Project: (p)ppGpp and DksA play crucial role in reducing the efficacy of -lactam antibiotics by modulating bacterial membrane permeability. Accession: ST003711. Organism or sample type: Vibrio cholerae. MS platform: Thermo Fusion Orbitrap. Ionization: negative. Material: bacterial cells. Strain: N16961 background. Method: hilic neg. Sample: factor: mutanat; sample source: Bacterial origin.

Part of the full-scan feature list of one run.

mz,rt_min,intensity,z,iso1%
516.7818,4.01,7.8e3,-,-
420.7551,4.01,6.6e3,-,-
152.9958,4.01,5.3e3,-,-
270.8927,4.01,5.2e3,-,-
666.6448,4.01,5.0e3,-,-
376.7731,4.04,2.6e4,-,-
436.7290,4.04,1.9e4,-,-
510.6615,4.04,1.7e4,-,-
528.6329,4.04,1.7e4,-,-
454.7003,4.04,1.6e4,-,-
360.7992,4.04,1.5e4,-,-
306.8354,4.04,1.3e4,-,-
524.6383,4.04,9.8e3,-,-
508.6644,4.04,8.3e3,-,-
416.7443,4.04,8.2e3,-,-
554.7375,4.04,6.7e3,-,-
514.6563,4.04,6.3e3,-,-
360.1052,4.04,6.0e3,-,-
361.7134,4.04,5.9e3,-,-
556.7352,4.04,5.9e3,-,-
662.5216,4.04,5.8e3,-,-
494.6878,4.04,5.5e3,-,-
296.8953,4.04,5.3e3,-,-
668.6421,4.04,5.2e3,-,-
396.7757,4.04,5.2e3,-,-
361.0891,4.04,5.1e3,-,-
674.5004,4.04,5.1e3,-,-
118.0409,4.04,5.1e3,-,-
452.7030,4.07,2.5e4,-,-
526.6356,4.07,1.8e4,-,-
450.7057,4.07,1.8e4,-,-
151.0611,4.07,1.5e4,-,-
166.0509,4.07,1.5e4,-,-
438.7262,4.07,1.3e4,-,-
512.6589,4.07,1.1e4,-,-
434.7316,4.07,1.1e4,-,-
584.5945,4.07,9.6e3,-,-
412.7499,4.07,9.4e3,-,-
117.0339,4.07,9.3e3,-,-
312.8693,4.07,9.1e3,-,-
163.0400,4.07,8.2e3,-,-
658.5270,4.07,8.2e3,-,-
676.4983,4.07,7.3e3,-,-
136.9967,4.07,6.1e3,-,-
678.4955,4.07,5.6e3,-,-
274.0934,4.09,2.1e4,-,-
255.8222,4.09,1.9e4,-,-
586.5914,4.09,1.2e4,-,-
199.0725,4.09,1.0e4,-,-
660.5243,4.09,9.1e3,-,-
306.0580,4.09,6.1e3,-,-
644.5499,4.09,5.8e3,-,-
271.0518,4.09,5.4e3,-,-
588.5889,4.09,5.2e3,-,-
288.0839,4.12,1.7e4,-,-
244.7875,4.12,1.0e4,-,-
472.1323,4.12,8.4e3,-,-
600.5683,4.12,7.8e3,-,-
417.1016,4.12,6.2e3,-,-
604.5632,4.12,5.8e3,-,-
602.5656,4.15,8.1e3,-,-
530.6303,4.15,7.5e3,-,-
108.0215,4.15,6.8e3,-,-
676.4039,4.15,5.8e3,-,-
348.9254,4.15,5.7e3,-,-
158.9889,4.18,5.8e4,-,-
357.2146,4.18,1.2e4,2,53
410.6242,4.18,1.2e4,-,-
106.0409,4.18,9.9e3,-,-
162.9398,4.18,9.2e3,-,-
117.9285,4.18,8.1e3,-,-
391.0212,4.18,7.3e3,-,-
127.0147,4.18,6.4e3,-,-
227.0049,4.18,6.2e3,-,-
300.8694,4.18,6.1e3,-,-
339.1129,4.18,5.6e3,-,-
338.6890,4.18,5.5e3,-,-
135.9208,4.21,3.3e4,-,-
260.7615,4.21,2.9e4,-,-
182.8345,4.21,2.9e4,-,-
302.0995,4.21,2.3e4,-,-
485.2732,4.21,2.1e4,-,-
538.5208,4.21,1.2e4,-,-
616.4481,4.21,1.1e4,-,-
396.1545,4.21,1.0e4,-,-
332.1829,4.21,9.6e3,-,-
300.7490,4.21,9.2e3,-,-
632.4220,4.21,9.1e3,-,-
178.0437,4.21,8.9e3,-,-
140.9860,4.21,8.6e3,-,-
178.9518,4.21,8.4e3,-,-
612.4536,4.21,8.2e3,-,-
630.4247,4.21,8.2e3,-,-
250.9732,4.21,8.1e3,-,-
234.1582,4.21,7.8e3,-,-
268.7934,4.21,6.4e3,-,-
501.8503,4.21,5.3e3,-,-
334.6942,4.24,4.6e4,-,-
256.7672,4.24,4.2e4,-,-
119.9468,4.24,2.8e4,-,-
